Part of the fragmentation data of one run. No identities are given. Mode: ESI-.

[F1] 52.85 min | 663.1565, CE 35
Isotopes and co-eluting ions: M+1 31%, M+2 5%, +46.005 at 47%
strong (>30%): 563.1660 587.1819 631.0901
weak (<5%): 588.1754

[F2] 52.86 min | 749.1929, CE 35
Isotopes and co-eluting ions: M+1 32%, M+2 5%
strong (>30%): 576.2754 589.1797 590.1467 705.9996
medium (5-30%): 524.3079 561.1776 575.2982 588.1800 593.4091 594.2109 607.1908 608.3101 664.2036 667.9785 688.4530 689.4889 690.7338 701.2866 704.2977 707.3937 731.1744 732.3615

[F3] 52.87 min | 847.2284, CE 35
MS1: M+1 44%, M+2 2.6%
strong (>30%): 803.2368

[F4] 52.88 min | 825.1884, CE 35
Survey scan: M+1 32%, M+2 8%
strong (>30%): 781.1818
medium (5-30%): 485.3234 649.3969 663.4993 764.3428 777.3328 780.4948 806.6378 807.3885
weak (<5%): 417.0584 695.5108 700.9867 707.5000 735.0506 739.3603 759.4340

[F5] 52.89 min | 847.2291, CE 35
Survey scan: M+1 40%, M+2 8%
strong (>30%): 803.2219

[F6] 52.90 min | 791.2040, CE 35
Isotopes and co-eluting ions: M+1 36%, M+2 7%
strong (>30%): 747.1349
weak (<5%): 773.3698

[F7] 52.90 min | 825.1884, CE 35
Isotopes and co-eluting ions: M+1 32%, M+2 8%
strong (>30%): 781.3523 782.1908
medium (5-30%): 442.1888 505.4991 545.1234 563.2589 567.5999 627.9661 649.4828 650.4157 660.1571 663.5012 681.8267 707.1328 719.4330 750.1083 777.3506 778.1443 795.3045 803.9793 807.4070 808.2350

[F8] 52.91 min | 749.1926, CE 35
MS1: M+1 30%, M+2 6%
strong (>30%): 561.3246 575.1567 576.2092 589.2418 590.3792 706.0670 731.4323
medium (5-30%): 299.0349 523.1924 524.2350 546.2383 562.2789 587.1317 588.2628 607.1500 623.0713 662.3144 688.2621 689.2140 704.2883 705.2744 732.3365

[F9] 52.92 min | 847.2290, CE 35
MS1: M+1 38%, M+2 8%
strong (>30%): 803.1450

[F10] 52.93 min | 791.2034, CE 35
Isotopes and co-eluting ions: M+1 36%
strong (>30%): 747.1893

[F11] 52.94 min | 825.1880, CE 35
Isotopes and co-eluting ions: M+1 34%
strong (>30%): 782.0723
medium (5-30%): 441.3030 552.3607 563.4956 649.3326 650.3639 663.4376 681.7360 708.4230 737.4845 793.0515 794.3271 795.2130 807.6970
weak (<5%): 486.1962 562.7268 581.2550 613.3823 665.9400 704.3617 765.8264 802.3265

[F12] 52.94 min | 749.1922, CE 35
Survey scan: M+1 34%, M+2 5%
strong (>30%): 561.2137 575.3178 576.2736 589.3155 590.2637 687.9761 703.8600 705.1403 706.2108
medium (5-30%): 283.9581 299.2174 299.9953 523.2350 562.1915 580.1301 588.4019 593.2902 594.1796 662.1025 689.3104 720.2117 731.6201

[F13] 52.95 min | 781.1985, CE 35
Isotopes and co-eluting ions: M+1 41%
strong (>30%): 587.2288
medium (5-30%): 605.3056
weak (<5%): 739.1850

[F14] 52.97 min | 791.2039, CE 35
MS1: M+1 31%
strong (>30%): 747.1435

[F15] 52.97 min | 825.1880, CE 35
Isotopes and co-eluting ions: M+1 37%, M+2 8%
strong (>30%): 417.1719 563.1817 707.2836 781.6325 782.3127
medium (5-30%): 486.2646 540.2067 565.7351 650.5396 661.9219 681.5681 682.7429 723.2189 735.2349 740.0539 764.2531 766.4850 778.1547 793.5306 795.5594 807.3375 808.3267

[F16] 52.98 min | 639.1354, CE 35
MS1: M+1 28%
strong (>30%): 463.1663
medium (5-30%): 300.0974 301.2002 315.1207 477.1449
weak (<5%): 323.1735

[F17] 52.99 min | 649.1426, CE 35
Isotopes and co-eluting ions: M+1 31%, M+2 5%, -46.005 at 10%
strong (>30%): 313.1009 314.2271 473.3546 590.1668 608.0438
medium (5-30%): 298.1465 355.0324 356.0909 474.2951 517.9291 589.1547 629.6099 631.3209 632.4066
weak (<5%): 298.9929 457.5383 516.5466 586.9697 605.4011 606.1264 614.4920 627.2658

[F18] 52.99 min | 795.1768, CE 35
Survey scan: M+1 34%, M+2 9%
strong (>30%): 751.1738
medium (5-30%): 618.4431 750.3619 776.5161
weak (<5%): 777.3951

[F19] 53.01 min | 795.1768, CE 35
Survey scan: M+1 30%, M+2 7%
strong (>30%): 751.2592
medium (5-30%): 750.2492
weak (<5%): 618.4040

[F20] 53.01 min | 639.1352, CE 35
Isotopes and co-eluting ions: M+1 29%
strong (>30%): 463.1512
medium (5-30%): 300.0174 301.0373 315.0655 477.1337
weak (<5%): 323.2059

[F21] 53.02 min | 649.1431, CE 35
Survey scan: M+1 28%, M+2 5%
strong (>30%): 313.1164 314.0969 473.2306 590.2337 608.1207
medium (5-30%): 298.2166 298.9734 355.2319 356.1342 455.3200 474.3661 587.2552 589.3957 605.3431 606.2859 607.3840 614.2791 631.2453 632.3120
weak (<5%): 518.0048 588.2466 627.8839

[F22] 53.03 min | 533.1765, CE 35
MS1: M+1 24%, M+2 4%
strong (>30%): 253.0921 271.0229 403.2134
medium (5-30%): 227.0939 270.0568 332.0959 402.4352
weak (<5%): 254.1499 491.3479

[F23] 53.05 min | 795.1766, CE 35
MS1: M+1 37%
strong (>30%): 751.0581

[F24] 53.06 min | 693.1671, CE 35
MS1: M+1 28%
strong (>30%): 517.4296 547.2924 649.3165 675.3504
medium (5-30%): 315.1535 453.2720 505.2888 546.6654 573.0622 589.1471 591.2147 616.4405 617.4565 619.2682 631.4193 632.9716 643.3914 648.5461 659.5324 660.2803 661.2581 674.2166

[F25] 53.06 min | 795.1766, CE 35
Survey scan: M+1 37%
strong (>30%): 751.6740 752.3145
medium (5-30%): 315.0886 561.4443 572.2117 588.0193 609.8669 619.3831 651.4789 688.5355 720.4024 734.3757 735.1874 764.1703 777.5793 778.4501
weak (<5%): 309.3486 600.4314 673.4493 705.5775 736.3532 763.2695

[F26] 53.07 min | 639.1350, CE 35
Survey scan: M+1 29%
strong (>30%): 463.2189
medium (5-30%): 300.1259 301.1895 315.0836 477.2115
weak (<5%): 323.1227

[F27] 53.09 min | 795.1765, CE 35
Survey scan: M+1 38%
strong (>30%): 720.1683 751.5911 752.3188 778.5142
medium (5-30%): 315.0234 427.7828 538.5698 561.3736 562.3270 563.7786 568.1933 620.3206 628.3896 648.1929 673.6733 688.6461 693.9888 705.3349 733.2200 734.3213 764.2917 773.9410

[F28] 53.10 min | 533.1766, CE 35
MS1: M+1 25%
strong (>30%): 253.1151 271.0937 403.0618
medium (5-30%): 227.1369 254.1066 270.2979 332.2046
weak (<5%): 209.1533

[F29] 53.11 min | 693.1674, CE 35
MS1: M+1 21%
strong (>30%): 517.4354 547.3481 649.2798 660.2683 675.2692
medium (5-30%): 315.2217 453.3619 505.3228 616.4336 617.2610 618.2824 619.3055 631.2986 633.5049 642.2864 648.3765 657.4458 661.3654 674.2341
weak (<5%): 499.3817 643.2923 647.2797

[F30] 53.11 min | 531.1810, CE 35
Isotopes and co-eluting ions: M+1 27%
strong (>30%): 253.0585 271.0756 401.2012
medium (5-30%): 227.0859 270.0781 330.1725 399.3555

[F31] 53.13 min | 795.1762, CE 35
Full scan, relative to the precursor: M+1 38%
strong (>30%): 751.1425 752.3256
medium (5-30%): 429.2384 538.2183 588.1342 591.1946 600.9594 606.5032 617.4950 620.6700 633.4610 638.3340 651.7001 658.0341 672.6795 702.3095 763.3867 764.4675 766.4147 777.2997 778.3568
weak (<5%): 695.5060

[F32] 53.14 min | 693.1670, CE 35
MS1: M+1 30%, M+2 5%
strong (>30%): 517.3873 547.2836 649.0660 675.3488
medium (5-30%): 453.2318 505.4022 516.5305 618.2612 619.2473 631.0259 647.6066 660.2023 661.2658 674.3021
weak (<5%): 315.2421 571.4944 616.3967 617.2034 657.1898

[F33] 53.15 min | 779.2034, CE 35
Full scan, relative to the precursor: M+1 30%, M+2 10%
strong (>30%): 691.1295 735.0954
medium (5-30%): 564.3256 617.1505 635.1533 717.0333 734.4393
weak (<5%): 563.4464 602.3773

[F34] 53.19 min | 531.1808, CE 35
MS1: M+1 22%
strong (>30%): 253.0244 271.0870 401.1977
medium (5-30%): 227.1390 270.0690 330.1938 399.1788
weak (<5%): 225.0052 277.1896

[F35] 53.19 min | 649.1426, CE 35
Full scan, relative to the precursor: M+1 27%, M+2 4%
strong (>30%): 313.1021 314.0600 473.3145 474.3526 590.0847 631.3210
medium (5-30%): 298.2110 299.0840 355.2851 587.3564 588.9628 605.5640 606.3483 608.1445 614.3202 632.3153
weak (<5%): 293.2745 310.9012 455.2970 480.4596 525.1503 590.7391

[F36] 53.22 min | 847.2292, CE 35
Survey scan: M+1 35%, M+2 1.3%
strong (>30%): 804.2232

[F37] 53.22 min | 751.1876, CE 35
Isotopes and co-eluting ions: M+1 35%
strong (>30%): 587.1850 588.1746
medium (5-30%): 605.1641 606.1789

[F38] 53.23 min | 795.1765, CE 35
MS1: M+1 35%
strong (>30%): 753.3309 779.3594
medium (5-30%): 291.3073 325.1945 431.2258 563.3950 587.5202 589.2131 621.1193 633.3198 654.8913 673.3843 705.5025 709.3979 710.4273 711.5988 734.8004 751.3555 752.3352 755.2531 761.1978 778.2598

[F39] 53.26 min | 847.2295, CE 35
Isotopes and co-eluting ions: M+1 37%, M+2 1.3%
strong (>30%): 804.2008

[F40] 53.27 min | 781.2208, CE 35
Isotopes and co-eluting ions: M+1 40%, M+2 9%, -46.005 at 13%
strong (>30%): 587.2037 737.0690
medium (5-30%): 693.3265 739.2286
weak (<5%): 617.2037 637.1961 719.2062 721.1979

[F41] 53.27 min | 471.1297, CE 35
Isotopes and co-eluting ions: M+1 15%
strong (>30%): 307.1789 427.1702
weak (<5%): 163.0704 325.1534 425.2456

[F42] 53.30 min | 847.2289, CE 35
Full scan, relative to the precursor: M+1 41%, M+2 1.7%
strong (>30%): 804.1470
weak (<5%): 829.4318

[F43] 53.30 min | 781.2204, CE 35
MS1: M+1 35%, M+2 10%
strong (>30%): 587.1912 737.1684
medium (5-30%): 692.4072 693.3203 721.1597 736.4650 739.2145
weak (<5%): 605.3123 617.2028 619.2308 637.2983 719.1389

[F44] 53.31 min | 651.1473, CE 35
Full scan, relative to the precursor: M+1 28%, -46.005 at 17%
strong (>30%): 474.3776 475.4593 633.4141
medium (5-30%): 313.2285 314.0833 315.1693 473.3347 489.2386 505.4287 531.1721 588.4225 589.3798 590.7429 591.5231 607.3643 609.2362 628.8573 632.4195
weak (<5%): 399.2424 492.4563 545.3167 587.2309

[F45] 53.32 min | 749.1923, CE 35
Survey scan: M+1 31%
strong (>30%): 284.0723 299.2113 575.2296 593.2647
medium (5-30%): 449.3525 473.1644 523.3259 561.1358 579.2809 588.2551 607.3052 658.1871 688.1417 703.1464 704.4110 705.2072 706.2139 730.2446 731.2990
weak (<5%): 589.2552 606.3052 629.4526

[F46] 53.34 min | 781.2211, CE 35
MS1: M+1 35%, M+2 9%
strong (>30%): 587.2669 737.1505
medium (5-30%): 617.3090 693.2191 721.2393 736.4146 739.2072
weak (<5%): 545.2044 619.2077 637.2261 719.2388

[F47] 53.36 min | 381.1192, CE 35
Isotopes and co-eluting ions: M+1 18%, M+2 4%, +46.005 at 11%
strong (>30%): 177.0368 219.0291 335.2239 337.1217 360.9337 363.0825
medium (5-30%): 206.8774 221.2662 243.1526 246.9802 253.1458 261.2444 291.2045 301.1723 310.2756 319.0965 320.8627 325.2896 345.1895 362.2274
weak (<5%): 205.2116 363.6891

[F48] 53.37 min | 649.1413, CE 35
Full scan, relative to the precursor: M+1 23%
strong (>30%): 473.3237 604.6704 605.3146 631.2322
medium (5-30%): 313.1648 561.1605 587.2547 588.2574 589.3266 606.3892 607.1115 630.1582
weak (<5%): 355.1128 455.3105 569.1744 616.3035

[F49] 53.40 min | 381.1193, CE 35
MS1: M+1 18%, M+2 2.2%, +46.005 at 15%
strong (>30%): 177.0258 219.1551 298.1712 316.2382 363.3068
medium (5-30%): 181.0856 183.1364 201.2174 267.1013 285.0107 293.9810 307.1999 341.0912 345.1187 349.0880

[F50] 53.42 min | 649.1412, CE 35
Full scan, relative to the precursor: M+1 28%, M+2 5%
strong (>30%): 313.1365 473.3940 605.1897
medium (5-30%): 355.1384 561.2722 587.3386 588.3151 589.2518 604.4124 606.2711 607.2950 630.3224 631.3401
weak (<5%): 455.2727 603.6475

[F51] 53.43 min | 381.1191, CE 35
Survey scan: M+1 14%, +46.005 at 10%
strong (>30%): 219.1587 337.3414 345.1646 363.2414
medium (5-30%): 118.8375 125.0541 150.8093 215.0044 216.0854 230.9543 269.0778 273.1721 280.3391 285.1708 315.2575 319.3896 320.8290 354.1587 361.3441 362.4027 364.2877 366.2488

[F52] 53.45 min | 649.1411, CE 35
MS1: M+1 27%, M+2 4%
strong (>30%): 473.3624 604.9855
medium (5-30%): 313.1866 472.7397 588.1729 589.2518 606.0323 607.2213 631.3602
weak (<5%): 561.3760 587.3175 630.3083

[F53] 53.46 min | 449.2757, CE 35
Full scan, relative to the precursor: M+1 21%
strong (>30%): 287.3334 431.3297
medium (5-30%): 269.3000

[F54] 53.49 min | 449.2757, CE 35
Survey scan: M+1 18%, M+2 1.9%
strong (>30%): 287.2723 431.3496
medium (5-30%): 269.2615

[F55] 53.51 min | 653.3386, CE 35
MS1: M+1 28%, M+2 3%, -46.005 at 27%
strong (>30%): 477.3580
medium (5-30%): 591.3759 609.4104 635.4555
weak (<5%): 476.4116 634.7742

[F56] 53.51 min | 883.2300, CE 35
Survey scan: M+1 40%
strong (>30%): 839.0997
medium (5-30%): 291.1468 325.2301 675.2277
weak (<5%): 600.2018 601.3683 864.4557 865.2822

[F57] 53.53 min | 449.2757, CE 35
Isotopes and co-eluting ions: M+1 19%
strong (>30%): 287.2477 431.3297
medium (5-30%): 269.2722

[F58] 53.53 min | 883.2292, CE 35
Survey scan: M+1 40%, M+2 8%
strong (>30%): 839.0760
medium (5-30%): 291.1844 325.1138 675.2176

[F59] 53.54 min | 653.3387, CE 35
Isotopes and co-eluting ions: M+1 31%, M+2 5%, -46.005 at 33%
strong (>30%): 477.3522
medium (5-30%): 591.4641 635.2256
weak (<5%): 459.3356 609.4213

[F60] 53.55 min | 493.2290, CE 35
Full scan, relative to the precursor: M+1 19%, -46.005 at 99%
strong (>30%): 448.1634
medium (5-30%): 332.3916 476.3759
weak (<5%): 301.2531 449.6861 456.0806

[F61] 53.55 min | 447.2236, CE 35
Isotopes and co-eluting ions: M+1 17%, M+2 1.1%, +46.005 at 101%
strong (>30%): 148.8525 287.2047
medium (5-30%): 130.9902 131.9046 150.1110 161.0051 178.8908 191.1110 220.8671 221.7981 236.1012 250.8580 286.2651 293.1208 310.7433 315.2411 316.2032 347.4187 402.1204 404.2529 430.3569 431.3106

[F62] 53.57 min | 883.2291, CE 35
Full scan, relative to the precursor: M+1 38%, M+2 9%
strong (>30%): 839.0839
medium (5-30%): 291.1315 325.1408 675.2145
weak (<5%): 865.2770

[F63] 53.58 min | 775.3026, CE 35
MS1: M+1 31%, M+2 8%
strong (>30%): 731.2892

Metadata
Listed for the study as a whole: Petroselinum crispum, blank sample
MS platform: LTQ-FT (Thermo Fisher Scientific)
Sample: cultivar: Paramount; tissue: shoot; organism: Petroselinum crispum; treatment: greenhouse grown, 34S labeled
Project: LC-MS analysis of parsley
Accession: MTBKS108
